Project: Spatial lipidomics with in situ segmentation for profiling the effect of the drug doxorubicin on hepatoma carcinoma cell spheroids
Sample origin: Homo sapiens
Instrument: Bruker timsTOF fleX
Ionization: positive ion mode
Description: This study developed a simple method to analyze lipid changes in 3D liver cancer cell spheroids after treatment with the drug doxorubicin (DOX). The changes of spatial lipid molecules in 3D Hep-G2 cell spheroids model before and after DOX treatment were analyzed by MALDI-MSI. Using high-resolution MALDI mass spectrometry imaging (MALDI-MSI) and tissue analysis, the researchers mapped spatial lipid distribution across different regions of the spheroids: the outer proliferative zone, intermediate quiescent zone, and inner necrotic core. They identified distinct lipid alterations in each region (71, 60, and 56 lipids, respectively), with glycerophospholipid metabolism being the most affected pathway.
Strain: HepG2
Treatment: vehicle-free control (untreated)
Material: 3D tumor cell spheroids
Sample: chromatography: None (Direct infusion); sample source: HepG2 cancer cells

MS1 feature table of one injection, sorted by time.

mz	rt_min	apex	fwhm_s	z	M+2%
283.057	3.66	6.2e3	1	1	-
760.576	3.66	5.9e3	1	-	-
247.085	3.66	5.0e3	0	1	-
184.070	3.66	2.0e4	1	1	2
732.545	3.66	5.5e3	1	1	-
357.973	3.66	5.0e3	0	1	13
333.015	3.66	4.1e3	1	-	-
433.234	3.66	4.0e3	1	1	10
250.916	3.66	6.3e3	0	-	-
184.070	3.69	1.4e4	1	1	-
357.973	3.69	5.3e3	1	-	-
333.015	3.69	4.1e3	1	1	6
361.968	3.69	9.6e3	0	1	6
344.965	3.69	4.3e3	0	1	-
433.234	3.69	6.5e3	0	1	-
273.036	3.70	1.6e4	0	1	-
333.015	3.70	5.6e3	0	1	-
361.968	3.70	4.6e3	0	-	-
283.057	3.70	9.6e3	1	1	-
395.111	3.71	1.8e4	1	1	3
366.104	3.71	1.2e4	1	1	-
760.576	3.73	1.4e4	1	1	14
732.545	3.73	1.0e4	1	1	27
786.591	3.73	8.0e3	1	1	27
782.558	3.73	6.4e3	1	1	20
758.560	3.73	5.9e3	1	1	-
706.530	3.73	4.2e3	1	1	-
754.527	3.73	4.1e3	1	1	-
273.036	3.74	1.6e4	1	1	-
382.821	3.74	1.5e4	0	1	-
496.716	3.74	1.4e4	0	1	-
381.814	3.74	7.6e3	0	-	-
495.709	3.74	4.8e3	0	-	-
457.014	3.74	4.3e3	0	-	-
283.057	3.75	9.1e3	1	-	-
301.067	3.75	4.7e3	1	1	-
333.015	3.77	4.0e3	1	-	-
706.529	3.77	3.5e3	1	-	-
184.070	3.77	1.1e4	1	-	-
760.576	3.77	7.6e3	1	1	-
732.545	3.77	5.9e3	1	1	-
361.967	3.77	5.8e3	0	-	-
786.592	3.77	3.6e3	0	-	-
357.973	3.77	4.4e3	0	1	-
247.085	3.77	3.9e3	0	-	-
395.111	3.77	1.2e4	0	1	-
357.973	3.78	5.2e3	0	1	11
361.968	3.78	6.1e3	0	1	-
732.545	3.78	5.8e3	0	1	27
760.576	3.78	5.7e3	0	1	14
433.234	3.78	4.5e3	0	1	-
261.085	3.79	3.6e3	2	-	-
367.106	3.79	3.6e3	2	-	-
283.057	3.79	5.5e3	2	1	-
425.122	3.80	5.6e3	1	1	-
184.070	3.81	9.0e3	1	1	-
247.085	3.81	3.7e3	1	1	-
457.014	3.81	5.3e3	0	-	-
361.968	3.82	1.5e4	0	1	-
184.070	3.82	9.9e3	0	-	-
433.233	3.82	6.5e3	0	1	-
344.965	3.82	6.0e3	0	1	-
361.968	3.82	3.8e3	1	-	-
273.036	3.83	1.8e4	1	1	3
184.070	3.83	1.7e4	0	1	2
333.015	3.83	4.8e3	1	1	-
395.111	3.83	1.6e4	1	1	-
283.057	3.83	7.7e3	1	1	-
782.558	3.83	4.6e3	1	1	-
273.036	3.85	1.5e4	0	1	3
361.967	3.85	3.6e3	0	1	-
283.057	3.85	7.9e3	1	1	-
760.576	3.86	1.4e4	1	1	12
732.545	3.86	9.1e3	1	1	28
786.591	3.86	7.0e3	1	1	-
758.560	3.86	5.1e3	1	1	-
706.529	3.86	4.3e3	1	1	12
184.070	3.86	1.8e4	1	-	-
261.085	3.86	3.6e3	1	1	8
395.111	3.87	1.2e4	1	1	-
782.558	3.88	4.7e3	1	1	28
361.968	3.88	3.6e3	1	-	-
760.576	3.88	8.0e3	1	1	17
732.545	3.88	7.0e3	1	1	-
732.544	3.89	4.9e3	0	1	-
273.036	3.89	1.5e4	0	1	-
184.070	3.89	9.7e3	0	-	-
760.576	3.89	6.2e3	0	-	-
361.968	3.89	4.0e3	0	1	11
395.111	3.89	4.9e3	1	1	-
760.576	3.91	7.7e3	0	1	-
361.968	3.91	6.9e3	0	1	-
732.545	3.91	6.9e3	0	1	24
433.234	3.91	4.3e3	0	1	-
333.014	3.91	4.0e3	0	1	-
357.973	3.91	3.5e3	0	1	-
247.085	3.91	3.8e3	0	1	-
425.121	3.92	4.3e3	1	1	-
760.576	3.92	4.2e3	1	1	15
732.545	3.92	4.0e3	1	-	-
283.057	3.94	1.3e4	1	1	-
357.973	3.94	8.2e3	1	1	10
247.085	3.94	5.0e3	1	-	-
375.984	3.94	4.8e3	1	1	9
366.104	3.94	1.5e4	2	-	-
184.070	3.94	1.4e4	0	-	-
361.968	3.94	9.5e3	0	1	6
433.234	3.94	5.6e3	0	1	-
760.576	3.94	4.1e3	0	1	-
732.545	3.94	4.0e3	0	1	27
333.015	3.94	3.9e3	0	1	7
344.965	3.94	3.9e3	0	-	-
301.067	3.95	5.8e3	0	1	-
333.014	3.95	5.7e3	0	1	-
361.968	3.95	3.8e3	1	1	-
283.057	3.96	9.4e3	1	-	-
732.545	3.96	7.9e3	2	1	27
758.560	3.96	4.5e3	2	1	-
261.085	3.96	4.1e3	1	1	-
395.111	3.96	1.5e4	1	1	4
457.014	3.97	3.8e3	0	-	-
782.557	3.98	7.8e3	1	1	18
786.592	3.98	5.6e3	1	1	-
754.526	3.98	4.7e3	1	1	24
808.573	3.98	4.0e3	1	1	-
760.576	3.98	1.1e4	1	1	13
760.576	4.00	7.3e3	1	1	-
283.057	4.00	8.2e3	0	1	-
457.014	4.00	5.6e3	0	-	-
782.558	4.01	5.2e3	1	-	-
732.545	4.01	5.5e3	1	-	-
273.036	4.01	1.7e4	0	1	-
333.014	4.01	4.8e3	0	-	-
301.067	4.01	3.6e3	1	1	-
273.036	4.02	1.7e4	0	1	-
184.070	4.02	9.0e3	0	-	-
760.576	4.02	5.0e3	0	-	-
283.057	4.02	4.4e3	0	-	-
361.968	4.02	3.8e3	0	-	-
732.545	4.02	3.6e3	0	1	-
395.111	4.02	3.5e3	0	-	-
273.036	4.03	1.7e4	0	1	-
184.070	4.03	1.1e4	0	-	-
361.968	4.03	4.3e3	0	-	-
760.576	4.03	4.2e3	0	-	-
732.546	4.03	3.6e3	0	-	-
425.122	4.05	5.5e3	0	1	-
367.106	4.05	3.8e3	1	-	-
273.036	4.05	1.5e4	0	1	-
184.070	4.05	1.0e4	0	-	-
283.057	4.05	5.8e3	1	1	-
732.545	4.05	4.4e3	0	1	26
760.576	4.05	4.1e3	1	1	17
366.104	4.07	1.9e4	2	-	-
261.084	4.07	3.9e3	2	-	-
361.968	4.07	6.4e3	0	1	8
357.973	4.07	4.8e3	0	1	-
433.233	4.07	4.4e3	0	1	-
247.085	4.07	3.7e3	0	1	-
333.014	4.07	3.5e3	0	1	-
184.070	4.07	1.6e4	0	-	-
333.015	4.08	4.3e3	0	1	-
395.111	4.09	1.2e4	2	1	4
283.057	4.09	1.3e4	1	1	-
357.973	4.09	3.9e3	1	1	-
732.545	4.09	9.4e3	1	1	24
758.560	4.09	4.6e3	1	1	-
361.968	4.09	4.3e3	1	1	8
706.530	4.09	4.3e3	1	1	-
433.234	4.09	3.6e3	0	-	-
457.014	4.10	4.9e3	0	-	-
761.579	4.10	5.5e3	1	-	-
754.527	4.10	5.2e3	1	-	-
783.561	4.10	4.3e3	1	1	13
787.595	4.10	3.7e3	1	-	-
786.591	4.11	7.2e3	1	-	-
760.576	4.11	1.3e4	1	-	-
782.558	4.11	9.3e3	1	-	-
808.573	4.11	5.9e3	1	1	-
760.576	4.13	8.0e3	1	1	-
732.545	4.13	6.2e3	1	1	-
786.592	4.13	3.5e3	1	1	-
782.558	4.13	5.2e3	1	1	22
273.036	4.13	1.2e4	0	1	-
457.014	4.13	6.6e3	0	-	-
184.070	4.14	1.6e4	1	1	-
732.545	4.14	4.8e3	1	1	-
760.576	4.14	6.1e3	1	1	12
184.070	4.15	1.4e4	0	-	-
273.036	4.16	1.5e4	0	1	-
395.111	4.16	6.5e3	0	1	-
760.576	4.16	4.2e3	0	1	16
361.968	4.16	3.7e3	0	1	-
283.057	4.17	6.4e3	0	-	-
425.121	4.18	4.2e3	1	1	-
184.070	4.18	1.1e4	0	-	-
732.545	4.18	5.6e3	0	-	-
760.576	4.18	5.9e3	0	1	-
261.084	4.20	4.8e3	1	-	-
283.057	4.20	9.6e3	1	-	-
361.968	4.20	6.5e3	1	1	6
333.014	4.20	4.1e3	1	1	-
301.067	4.20	3.9e3	0	1	-
357.973	4.20	3.7e3	1	1	20
247.085	4.20	3.7e3	1	1	-
433.234	4.20	3.5e3	1	1	-
782.558	4.22	4.6e3	0	1	-
758.560	4.22	3.8e3	0	-	-
395.111	4.22	1.2e4	2	1	4
760.576	4.23	1.3e4	1	1	13
732.545	4.23	9.5e3	1	1	24
786.591	4.23	7.1e3	1	1	-
758.561	4.23	5.1e3	1	1	-
361.968	4.23	4.2e3	0	-	-
706.529	4.23	4.0e3	1	1	11
782.558	4.26	6.2e3	1	1	-
395.111	4.27	1.1e4	0	1	3
361.968	4.27	1.2e4	0	1	8
357.973	4.27	6.7e3	0	1	16
344.966	4.27	4.0e3	0	1	-
375.984	4.27	3.8e3	0	-	-
433.234	4.28	4.0e3	1	-	-
299.240	4.29	5.3e3	0	1	-
311.240	4.29	5.1e3	0	1	-
375.984	4.29	3.7e3	1	1	-
357.973	4.29	6.1e3	1	1	11
283.057	4.29	1.0e4	1	-	-
361.968	4.29	6.5e3	1	1	-
425.122	4.32	5.2e3	1	1	-
457.015	4.33	6.4e3	0	-	-
273.036	4.34	1.8e4	0	1	-
184.070	4.34	1.3e4	0	-	-
283.057	4.34	9.4e3	1	1	-
361.968	4.34	4.0e3	0	1	13
333.014	4.34	3.9e3	1	1	-
381.075	4.34	3.7e3	0	1	-
301.067	4.34	3.6e3	1	1	-
357.973	4.34	3.5e3	1	1	13
361.968	4.37	4.9e3	0	1	12
273.036	4.38	1.2e4	0	1	-
760.576	4.39	1.8e4	0	1	14
732.545	4.39	1.2e4	0	1	-
786.591	4.39	8.8e3	0	1	-
706.530	4.39	6.6e3	0	1	10
758.560	4.39	5.9e3	0	1	-
734.558	4.39	4.1e3	0	1	9
782.558	4.39	1.1e4	0	1	23
808.573	4.39	5.7e3	0	1	-
754.527	4.39	5.3e3	1	1	-
261.085	4.40	3.8e3	1	1	-
382.821	4.40	1.7e4	1	1	-
381.813	4.40	1.1e4	1	-	-
283.065	4.40	4.5e3	1	-	-
496.716	4.40	1.8e4	1	1	-
495.708	4.40	6.4e3	1	-	-
361.968	4.41	8.7e3	0	1	-
357.973	4.41	5.8e3	0	1	-
299.240	4.41	4.0e3	0	1	-
375.984	4.41	3.7e3	0	-	-
283.057	4.41	1.1e4	0	1	-
760.576	4.41	1.4e4	0	1	13
732.545	4.41	1.1e4	0	1	25
786.592	4.41	7.0e3	0	1	-
758.561	4.41	5.7e3	0	1	-
333.015	4.41	4.6e3	1	1	-
344.965	4.42	4.1e3	1	1	-
361.968	4.42	1.0e4	1	1	7
357.973	4.42	7.3e3	1	1	15
433.234	4.42	5.8e3	0	1	-
375.984	4.42	4.4e3	1	-	-
247.085	4.42	4.2e3	0	-	-
301.067	4.43	5.1e3	0	1	-
395.111	4.43	1.6e4	0	1	3
357.974	4.43	4.0e3	0	-	-
284.062	4.43	3.8e3	0	-	-
361.968	4.43	3.6e3	0	-	-
760.576	4.45	3.7e3	1	1	-
273.036	4.45	1.5e4	1	1	-
283.057	4.45	1.1e4	1	1	-
425.122	4.45	7.5e3	1	1	-
361.968	4.45	4.1e3	1	1	8
261.085	4.45	4.1e3	2	-	-
184.070	4.46	7.2e3	2	-	-
457.015	4.47	3.6e3	1	1	-
381.814	4.47	1.0e4	0	-	-
457.014	4.48	5.7e3	0	-	-
301.067	4.48	4.1e3	0	1	-
184.070	4.48	1.6e4	0	1	-
732.545	4.48	5.5e3	0	-	-
273.036	4.49	1.4e4	0	1	-
273.036	4.50	1.3e4	0	1	-
395.111	4.52	8.4e3	1	-	-
754.527	4.52	3.6e3	1	1	-
808.573	4.52	3.5e3	1	1	-
184.070	4.52	1.9e4	1	-	-
760.576	4.52	1.4e4	1	1	14
732.545	4.52	9.2e3	1	1	26
273.036	4.52	9.0e3	0	-	-
782.558	4.52	7.0e3	2	1	25
786.591	4.52	6.3e3	1	1	-
706.530	4.52	4.7e3	1	1	-
361.968	4.52	4.6e3	0	1	-
758.560	4.52	4.5e3	1	1	-
361.968	4.54	3.5e3	1	-	-
786.591	4.54	6.7e3	0	1	-
760.576	4.54	1.3e4	0	1	14
732.545	4.54	9.6e3	1	1	22
758.560	4.54	5.0e3	1	1	-
706.530	4.54	3.6e3	1	-	-
283.057	4.55	5.5e3	1	1	-
361.968	4.55	8.8e3	1	-	-
362.974	4.55	3.7e3	0	1	7
357.973	4.55	7.0e3	1	1	12
375.984	4.55	3.8e3	1	1	8
273.036	4.56	1.9e4	1	1	3
184.070	4.56	1.9e4	1	1	1
496.716	4.56	1.6e4	0	1	-
382.821	4.56	1.6e4	0	-	-
381.814	4.56	9.8e3	0	-	-
495.708	4.56	6.6e3	0	-	-
433.234	4.56	3.9e3	0	1	9
283.057	4.56	1.4e4	0	1	-
457.014	4.56	3.8e3	1	1	-
496.716	4.57	1.9e4	0	-	-
495.708	4.57	6.3e3	0	-	-
395.111	4.57	1.9e4	1	1	3
283.057	4.58	1.2e4	1	1	-
425.122	4.58	5.5e3	1	1	-
361.968	4.60	5.0e3	1	1	6
457.014	4.61	4.7e3	0	-	-
261.085	4.61	4.2e3	2	-	-
283.057	4.61	5.8e3	1	-	-
301.067	4.62	5.4e3	0	1	-
283.065	4.63	3.5e3	1	1	-
457.014	4.63	5.0e3	0	-	-
760.576	4.63	1.8e4	0	1	15
273.036	4.63	1.5e4	1	1	-
732.545	4.63	1.2e4	0	1	24
786.591	4.63	8.6e3	0	1	-
758.560	4.63	6.0e3	0	1	-
706.529	4.63	5.5e3	0	1	-
361.968	4.63	3.8e3	1	1	-
788.605	4.63	3.8e3	0	1	12
395.111	4.65	6.0e3	0	-	-
457.014	4.66	4.3e3	0	-	-
283.057	4.67	5.8e3	1	1	-
457.015	4.68	3.7e3	0	-	-
782.557	4.68	6.6e3	1	1	-
808.573	4.68	3.5e3	1	1	-
361.967	4.69	1.5e4	0	1	6
357.973	4.69	7.8e3	0	1	15
333.015	4.69	5.2e3	0	1	-
375.984	4.69	5.0e3	0	1	-
344.965	4.69	4.5e3	0	1	-
299.241	4.69	4.3e3	0	-	-
273.036	4.69	1.4e4	1	1	3
732.545	4.69	1.3e4	1	1	25
760.576	4.69	1.3e4	1	1	14
706.529	4.69	6.8e3	1	1	9
758.560	4.69	6.7e3	1	1	-
786.592	4.69	6.3e3	1	1	-
357.973	4.70	9.0e3	0	1	-
375.983	4.70	5.2e3	0	1	-
184.070	4.71	1.5e4	0	-	-
283.057	4.71	7.8e3	1	1	-
760.576	4.71	4.9e3	0	1	16
732.545	4.71	4.4e3	0	-	-
301.067	4.71	4.1e3	0	1	-
283.057	4.72	8.9e3	1	1	-
425.121	4.72	7.2e3	1	1	-
361.968	4.73	5.0e3	1	-	-
274.040	4.73	3.5e3	1	-	-
367.106	4.74	4.7e3	2	-	-
457.014	4.74	3.9e3	0	-	-
261.084	4.75	3.8e3	2	-	-
283.058	4.75	5.5e3	1	-	-
333.015	4.75	3.5e3	0	-	-
395.111	4.78	8.4e3	1	-	-
782.558	4.78	8.2e3	0	1	22
786.591	4.78	5.8e3	1	1	-
808.573	4.78	4.3e3	0	1	-
760.576	4.78	1.2e4	1	1	15
706.529	4.78	4.9e3	1	-	-
382.821	4.78	1.8e4	0	1	-
381.813	4.78	1.1e4	0	-	-
457.014	4.78	4.7e3	0	-	-
366.104	4.78	8.6e3	2	1	-
495.708	4.78	7.6e3	0	-	-
361.967	4.78	5.4e3	0	1	-
610.610	4.78	3.6e3	0	-	-
273.036	4.79	1.6e4	0	1	-
361.968	4.79	6.1e3	0	1	7
247.085	4.79	3.6e3	0	-	-
357.973	4.79	3.5e3	0	1	19
732.545	4.81	9.1e3	0	1	29
758.561	4.81	4.6e3	1	1	-
754.527	4.81	4.4e3	0	-	-
273.036	4.82	1.8e4	1	1	-
361.968	4.82	3.5e3	0	-	-
381.813	4.82	1.4e4	0	-	-
